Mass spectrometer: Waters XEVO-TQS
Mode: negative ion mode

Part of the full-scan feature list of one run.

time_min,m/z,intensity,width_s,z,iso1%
6.05,347.112,1.6e7,35,-,-
6.05,232.159,1.6e7,18,-,-
6.05,313.381,1.5e7,8,-,-
6.05,232.095,1.2e7,141,-,-
6.05,230.238,1.1e7,55,-,-
6.05,253.280,1.1e7,43,-,-
6.05,162.585,1.1e7,14,-,-
6.05,257.761,9.3e6,53,-,-
6.05,257.697,9.2e6,57,-,-
6.05,253.792,9.2e6,59,-,-
6.05,336.551,9.1e6,12,-,-
6.05,253.472,9.1e6,55,-,-
6.05,257.569,8.9e6,59,-,-
6.05,253.536,8.9e6,61,-,-
6.05,257.505,8.8e6,14,-,-
6.05,253.216,8.7e6,12,-,-
6.05,218.654,8.7e6,49,-,-
6.05,163.033,8.5e6,57,-,-
6.05,253.152,8.5e6,27,-,-
6.05,162.969,8.1e6,59,-,-
6.05,257.441,7.2e6,71,-,-
6.05,162.905,6.1e6,55,-,-
6.08,230.686,2.5e7,16,-,-
6.08,230.878,2.4e7,10,-,-
6.08,230.558,2.2e7,14,-,-
6.08,230.430,1.9e7,16,-,-
6.08,234.143,1.2e7,37,-,-
6.08,336.871,1.1e7,10,-,-
6.08,327.462,1.1e7,8,-,-
6.08,253.664,1.0e7,57,-,-
6.08,238.751,9.9e6,20,-,-
6.08,253.344,9.8e6,55,-,-
6.08,257.633,9.5e6,55,-,-
6.08,253.856,8.5e6,12,-,-
6.08,238.879,8.0e6,31,-,-
6.08,253.728,7.7e6,65,-,-
6.12,230.750,2.5e7,12,-,-
6.12,294.628,2.5e7,6,-,-
6.12,230.814,2.5e7,12,-,-
6.12,294.884,2.4e7,6,-,-
